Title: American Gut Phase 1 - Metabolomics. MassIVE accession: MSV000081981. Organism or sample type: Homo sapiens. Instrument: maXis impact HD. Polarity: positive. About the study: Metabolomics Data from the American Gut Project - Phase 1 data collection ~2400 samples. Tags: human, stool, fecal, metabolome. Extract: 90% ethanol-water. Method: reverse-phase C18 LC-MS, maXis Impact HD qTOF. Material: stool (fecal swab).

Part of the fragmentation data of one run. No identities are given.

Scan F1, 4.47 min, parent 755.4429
productMz = np.array([755.441, 293.196, 144.111, 303.175, 119.089, 189.105, 512.659, 115.962, 197.076, 229.143])
rel_int = np.array([999, 153, 127, 127, 115, 111, 108, 105, 105, 105])

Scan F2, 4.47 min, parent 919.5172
productMz = np.array([919.516, 188.139, 290.088, 381.177, 645.049, 91.059, 330.241, 199.125, 513.175, 643.152])
rel_int = np.array([999, 371, 113, 108, 106, 93, 93, 86, 86, 86])

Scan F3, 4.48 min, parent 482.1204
productMz = np.array([295.057, 482.122, 190.032, 258.109, 153.054, 213.177, 297.055, 181.070, 270.189, 296.071])
rel_int = np.array([999, 174, 169, 112, 107, 104, 102, 94, 89, 89])

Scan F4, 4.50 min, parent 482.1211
productMz = np.array([295.057, 190.031, 117.092, 482.119, 99.911, 301.207, 427.312, 129.070, 421.180, 191.038])
rel_int = np.array([999, 288, 215, 192, 82, 72, 69, 65, 65, 64])

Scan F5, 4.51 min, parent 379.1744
productMz = np.array([379.171, 342.213, 319.151, 159.119, 93.070, 237.155, 119.081, 183.165, 207.136, 298.147])
rel_int = np.array([999, 174, 168, 151, 139, 101, 98, 90, 90, 84])

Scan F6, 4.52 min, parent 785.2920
productMz = np.array([785.292, 660.210, 330.099, 661.206, 455.183, 304.114, 271.101, 463.102, 328.097, 270.077])
rel_int = np.array([999, 495, 477, 207, 181, 137, 110, 88, 87, 86])

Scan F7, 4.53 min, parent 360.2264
productMz = np.array([313.216, 341.213, 295.207, 342.219, 159.114, 255.173, 257.193, 185.135, 267.172, 173.137])
rel_int = np.array([999, 649, 559, 262, 234, 178, 175, 172, 172, 162])

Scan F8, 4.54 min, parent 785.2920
productMz = np.array([785.292, 660.207, 330.097, 661.214, 455.177, 304.123, 331.102, 328.079, 271.099, 270.074])
rel_int = np.array([999, 534, 461, 206, 128, 119, 110, 74, 73, 55])

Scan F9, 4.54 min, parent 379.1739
productMz = np.array([379.173, 319.147, 223.042, 247.076, 289.082, 182.167, 97.100, 121.102, 202.075, 301.178])
rel_int = np.array([999, 140, 95, 69, 69, 66, 64, 60, 60, 60])

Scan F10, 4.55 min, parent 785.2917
productMz = np.array([785.291, 330.096, 660.204, 661.222, 304.116, 328.084, 331.100, 312.090, 455.188, 270.075])
rel_int = np.array([999, 499, 472, 184, 155, 94, 93, 91, 90, 81])

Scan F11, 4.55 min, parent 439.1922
productMz = np.array([439.196, 379.179, 119.084, 380.180, 319.149, 259.136, 177.131, 175.156, 259.113, 79.043])
rel_int = np.array([999, 173, 119, 112, 110, 103, 101, 90, 79, 76])

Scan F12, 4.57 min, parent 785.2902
productMz = np.array([660.210, 785.297, 330.098, 661.207, 331.100, 662.212, 304.115, 642.198, 463.101, 220.094])
rel_int = np.array([999, 642, 371, 257, 177, 175, 156, 142, 138, 124])

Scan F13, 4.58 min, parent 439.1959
productMz = np.array([439.197, 319.149, 177.129, 157.124, 437.246, 159.119, 379.184, 381.191, 130.110, 421.249])
rel_int = np.array([999, 132, 104, 82, 65, 63, 53, 52, 48, 47])

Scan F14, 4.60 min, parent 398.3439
productMz = np.array([398.343, 315.662, 115.961, 396.218, 312.091, 337.141, 243.078, 391.104, 149.137, 196.133])
rel_int = np.array([999, 57, 54, 49, 43, 42, 39, 39, 32, 32])

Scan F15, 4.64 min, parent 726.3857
productMz = np.array([726.389, 541.289, 416.200, 602.308, 666.364, 519.497, 239.198, 245.175, 275.177, 308.160])
rel_int = np.array([999, 383, 370, 266, 178, 149, 140, 130, 126, 126])

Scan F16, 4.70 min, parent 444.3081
productMz = np.array([444.305, 327.226, 187.108, 301.249, 398.301, 328.232, 130.089, 143.121, 98.098, 143.089])
rel_int = np.array([999, 793, 754, 530, 281, 279, 245, 188, 185, 176])

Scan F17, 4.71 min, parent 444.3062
productMz = np.array([327.228, 444.306, 187.108, 301.247, 328.230, 398.298, 426.299, 161.128, 84.082, 98.097])
rel_int = np.array([999, 898, 390, 333, 291, 198, 143, 95, 73, 71])

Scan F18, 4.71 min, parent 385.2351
productMz = np.array([383.205, 383.165, 383.265, 225.166, 180.182, 181.010, 183.110, 283.183, 267.175, 145.049])
rel_int = np.array([999, 795, 409, 397, 385, 385, 373, 373, 361, 349])

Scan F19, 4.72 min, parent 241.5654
productMz = np.array([190.032, 173.075, 165.111, 198.221, 224.022, 153.124, 188.077, 144.088, 159.116, 191.036])
rel_int = np.array([999, 407, 296, 287, 278, 268, 268, 231, 231, 222])

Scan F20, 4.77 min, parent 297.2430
productMz = np.array([279.235, 280.240, 81.071, 85.102, 261.217, 133.104, 275.122, 135.118, 235.127, 282.136])
rel_int = np.array([999, 936, 527, 481, 481, 400, 400, 354, 336, 336])

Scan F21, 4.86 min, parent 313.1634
productMz = np.array([313.160, 209.115, 238.112, 293.224, 271.008, 274.166, 85.104, 155.080, 95.084, 295.193])
rel_int = np.array([999, 167, 109, 94, 88, 85, 82, 82, 76, 76])

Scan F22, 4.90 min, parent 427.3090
productMz = np.array([171.138, 172.142, 409.281, 410.282])
rel_int = np.array([999, 175, 113, 37])

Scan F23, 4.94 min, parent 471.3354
productMz = np.array([171.138, 453.306, 172.141, 454.308, 471.336, 89.060, 133.086])
rel_int = np.array([999, 165, 115, 54, 34, 33, 27])

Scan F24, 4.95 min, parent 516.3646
productMz = np.array([171.138, 514.359, 497.333, 172.142, 133.086, 498.334, 89.059])
rel_int = np.array([999, 198, 174, 95, 46, 43, 34])

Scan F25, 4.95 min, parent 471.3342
productMz = np.array([171.138, 453.308, 172.142, 454.316, 471.332, 469.293, 89.059, 469.236, 469.193, 336.120])
rel_int = np.array([999, 177, 105, 39, 35, 32, 30, 28, 25, 23])

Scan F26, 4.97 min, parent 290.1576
productMz = np.array([290.156, 171.139, 152.058, 277.096, 183.077, 196.083, 233.062, 207.052, 135.050, 208.055])
rel_int = np.array([999, 561, 215, 147, 129, 129, 120, 90, 75, 70])

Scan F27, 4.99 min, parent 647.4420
productMz = np.array([171.139, 647.442, 629.411, 172.143, 133.087, 630.413, 89.060, 177.112])
rel_int = np.array([999, 234, 162, 118, 63, 47, 40, 27])

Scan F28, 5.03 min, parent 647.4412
productMz = np.array([171.139, 647.440, 629.413, 172.142, 89.061, 133.087, 630.416])
rel_int = np.array([999, 145, 130, 100, 53, 47, 44])

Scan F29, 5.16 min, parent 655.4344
productMz = np.array([371.259, 325.255, 389.272, 147.117, 343.128, 655.437, 390.271, 372.254, 199.145, 337.134])
rel_int = np.array([999, 676, 508, 368, 308, 263, 255, 243, 153, 145])

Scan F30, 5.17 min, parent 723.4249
productMz = np.array([411.250, 412.253, 413.262, 427.219, 572.693, 414.267, 563.297, 298.154, 671.369, 355.269])
rel_int = np.array([999, 464, 107, 45, 36, 34, 31, 29, 29, 28])
